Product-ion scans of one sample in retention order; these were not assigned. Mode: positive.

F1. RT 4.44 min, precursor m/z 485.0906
46.9603/0.053
108.0411/0.050
155.0693/0.052
156.0107/0.164
156.0785/0.124
157.0136/0.059
158.0065/0.052
159.0076/0.067
178.1214/0.071
218.0231/0.075
245.1052/0.073
297.9231/0.055
311.0796/1.000
312.0828/0.183
313.0753/0.081
314.1124/0.048
330.0538/0.165
333.0549/0.051
349.0266/0.188
349.1005/0.047
350.0276/0.048
353.0224/0.051
367.0361/0.095
370.0372/0.069
378.0298/0.046
385.0491/0.495
385.1591/0.061
386.0508/0.147
387.0500/0.061
388.0396/0.081
403.0582/0.099
441.0649/0.057
444.1320/0.050
444.2686/0.068
471.0742/0.068
482.3323/0.054

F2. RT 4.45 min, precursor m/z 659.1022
92.0503/0.111
129.1033/0.202
130.8892/0.185
156.0388/0.113
268.0389/0.072
269.1955/0.074
273.9915/0.124
276.9277/0.120
311.0912/0.217
312.0971/0.074
313.0847/0.096
330.0400/0.094
333.0664/0.109
343.9019/0.061
346.8018/0.085
347.8502/0.057
348.1506/0.074
349.0342/1.000
349.2307/0.083
350.0378/0.117
350.0894/0.063
350.1229/0.130
351.0343/0.267
352.0373/0.111
362.0736/0.143
367.0355/0.120
368.0403/0.076
385.0463/0.078
386.0727/0.091
387.0498/0.080
393.0328/0.102
471.2989/0.052
550.0127/0.113
645.1765/0.089
657.3870/0.052

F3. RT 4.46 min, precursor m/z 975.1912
66.0104/0.017
131.1304/0.016
154.9308/0.014
193.1002/0.015
216.9479/0.017
224.2579/0.019
260.2851/0.020
288.1102/0.014
294.8467/0.017
311.0862/0.036
311.1251/0.017
313.0776/0.026
333.0612/0.117
334.0609/0.015
335.0514/0.031
353.4373/0.016
355.0443/1.000
355.8632/0.020
356.0475/0.161
356.1182/0.015
356.8275/0.014
357.0444/0.067
373.0645/0.022
396.0929/0.015
399.0298/0.015
508.1786/0.016
514.0748/0.016
652.3510/0.015
659.0936/0.022
661.0999/0.031
662.1136/0.030
665.1158/0.037
681.0807/0.020
688.0969/0.021
689.1138/0.016
798.0731/0.014

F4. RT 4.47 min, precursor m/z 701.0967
80.9486/0.053
104.0032/0.037
108.0455/0.058
156.0291/0.037
168.0902/0.051
215.1367/0.041
246.1069/0.037
296.8029/0.045
311.0793/0.079
313.0817/0.058
321.8297/0.041
333.0635/0.660
334.0608/0.062
346.0217/0.043
349.0308/0.049
355.0446/1.000
356.0484/0.214
357.0469/0.102
357.7299/0.042
358.2677/0.044
367.0573/0.041
368.0447/0.036
371.0023/0.037
373.0574/0.037
385.0427/0.073
392.2850/0.037
422.0506/0.036
436.0663/0.051
444.0475/0.048
504.1231/0.044
555.1021/0.037
659.0974/0.057
660.0768/0.037
661.8400/0.038
662.1128/0.040
671.0925/0.041

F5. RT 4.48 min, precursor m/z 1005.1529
165.1114/0.142
244.1027/0.102
245.1194/0.142
311.0787/0.281
312.0752/0.153
333.0651/1.000
334.0714/0.126
355.0549/0.121
402.9953/0.102
403.0398/0.139
406.2260/0.174
468.9807/0.102
472.3186/0.147
521.9706/0.156
548.3365/0.134
550.9970/0.094
586.9633/0.099
601.9341/0.180
659.1004/0.743
660.1056/0.488
661.0984/0.196
662.0947/0.102
663.0911/0.094
665.1067/0.105
668.1039/0.118
674.9913/0.110
682.0851/0.161
697.0578/0.131
698.0639/0.134
700.0453/0.105
703.1202/0.126
723.1057/0.115
843.8452/0.118
893.1402/0.156
928.0162/0.113
988.9600/0.126

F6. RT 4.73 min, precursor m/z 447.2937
102.0521/0.111
123.1300/0.071
131.0031/0.150
173.0435/0.085
206.8558/0.059
224.8451/0.085
229.0164/0.093
231.9649/0.077
238.9160/0.087
245.1442/0.089
253.0438/0.117
261.0622/0.069
275.1546/0.128
283.0650/0.077
292.1500/0.093
293.0238/0.061
293.0647/0.071
302.0760/0.126
311.8693/0.099
319.9743/0.079
328.9544/0.071
331.2028/0.123
334.8901/0.073
334.9629/0.093
336.9267/0.051
337.0398/0.065
339.2037/0.091
343.8692/0.069
351.1954/0.115
357.1247/0.097
372.1134/0.059
384.0916/0.111
385.4486/0.097
386.0225/0.073
445.6700/0.130
447.2905/1.000

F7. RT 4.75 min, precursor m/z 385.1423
97.9912/0.120
124.0888/0.095
143.0014/0.113
155.0597/0.088
158.0518/0.085
166.0885/0.120
186.0291/0.113
186.1072/0.076
187.0367/0.100
187.1283/0.118
198.1017/0.609
199.1111/0.218
200.1188/0.259
201.1124/0.111
204.0435/0.086
208.9941/0.109
210.8979/0.106
214.0976/1.000
215.0579/0.093
215.1007/0.172
222.0015/0.069
234.1954/0.109
237.9459/0.095
240.9326/0.095
262.9379/0.088
264.9370/0.070
276.8751/0.088
297.1247/0.093
299.1945/0.118
300.0478/0.099
313.1976/0.104
319.0468/0.074
319.1695/0.063
324.0371/0.067
327.0103/0.107
336.2191/0.074

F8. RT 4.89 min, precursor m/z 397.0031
55.9003/0.174
103.8512/0.122
106.0372/0.081
133.0542/0.158
134.0167/0.113
141.0565/0.135
142.0528/0.122
155.0152/0.088
168.0534/0.171
169.0616/0.152
178.0210/0.077
181.0253/0.090
192.0297/0.184
193.0204/0.073
193.9605/0.086
203.1020/0.114
203.9953/0.092
204.0321/0.788
205.0323/0.103
206.0307/0.126
206.0575/0.111
206.0818/0.128
219.0526/0.077
220.0286/1.000
221.0381/0.133
222.0252/0.216
237.1219/0.124
254.9509/0.094
267.9960/0.103
282.1293/0.099
311.1886/0.090
321.1595/0.099
321.2201/0.083
335.1703/0.096
337.2113/0.096
350.9608/0.105

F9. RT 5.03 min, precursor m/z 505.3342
87.9788/0.094
105.0681/0.132
135.0080/0.079
160.9841/0.096
209.0457/0.106
224.9373/0.101
225.1282/0.096
252.9582/0.054
261.1230/0.101
270.1096/0.122
274.0245/0.092
278.1949/0.135
284.9777/0.083
288.8701/0.054
316.9093/0.054
320.9278/0.085
323.1216/0.076
332.7906/0.067
335.9311/0.058
342.1791/0.068
347.0686/0.101
356.3060/0.074
358.2335/0.092
361.2422/0.099
363.9562/0.086
364.0245/0.086
364.9657/0.059
366.0412/0.081
368.9067/0.076
447.2952/0.135
458.8503/0.101
464.2184/0.049
503.2839/0.072
505.3355/1.000

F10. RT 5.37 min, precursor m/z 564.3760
97.9887/0.155
213.0744/0.120
234.8773/0.080
244.1492/0.096
258.9338/0.144
294.0796/0.117
299.8206/0.101
311.1921/0.093
316.8670/0.117
321.0704/0.093
322.0757/0.115
322.9253/0.117
331.0235/0.107
338.0185/0.096
343.9540/0.125
349.0641/0.107
351.7506/0.104
369.0558/0.101
382.9938/0.139
383.0988/0.147
386.0107/0.093
396.8811/0.109
406.9715/0.088
414.7560/0.131
416.8394/0.128
422.9126/0.179
464.0731/0.123
466.9981/0.117
467.8448/0.109
468.1200/0.099
470.0617/0.099
488.0253/0.115
522.9882/0.099
524.3210/0.099
543.1307/0.112
564.3840/1.000

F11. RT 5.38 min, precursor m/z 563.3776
164.9299/0.063
167.9561/0.086
186.9189/0.081
199.9835/0.118
217.0242/0.076
241.0035/0.093
272.0636/0.070
292.2279/0.117
316.8314/0.057
316.9092/0.053
333.0299/0.094
336.8608/0.079
339.0351/0.076
356.7677/0.072
357.0300/0.058
376.1465/0.076
393.1079/0.055
396.9838/0.077
401.9939/0.086
405.8852/0.074
409.3809/0.072
426.9074/0.058
430.9956/0.070
448.2711/0.072
451.0193/0.053
461.1270/0.074
475.9974/0.058
480.4880/0.118
483.2589/0.067
502.2855/0.082
511.2307/0.060
515.3831/0.067
531.3080/0.053
556.5825/0.057
560.5712/0.091
563.3767/1.000

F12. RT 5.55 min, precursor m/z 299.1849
95.0884/0.133
99.9941/0.128
119.0722/0.072
122.0098/0.034
128.0580/0.128
129.0650/0.091
133.9453/0.081
146.9216/0.065
167.9664/0.044
183.1012/0.076
183.1308/0.106
184.1132/0.361
185.1142/0.059
192.0714/0.082
197.1768/0.038
198.9364/0.069
201.0476/0.078
212.1067/0.268
234.8376/0.043
238.2219/0.047
240.0985/0.086
250.9326/0.062
268.0963/1.000
269.0992/0.268
270.0934/0.043
277.0140/0.038
286.1057/0.092
287.1092/0.076

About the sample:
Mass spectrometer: maXis
Study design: Untargeted metabolomics of duodenum tissue from germ-free and specific-pathogen-free mice to see how the gut microbiota shapes the small-intestine metabolome, including bile acids. Several animals per group, with QC mixes and blanks.
Preparation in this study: Frozen duodenum extracted with methanol-water (7:3); reverse-phase C18 LC-MS on a Bruker maXis impact HD, electrospray positive mode.
Run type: pooled QC
Method: C18 reverse phase, ESI positive, maXis impact HD
Study: GF vs. SPF Mouse Duodenum
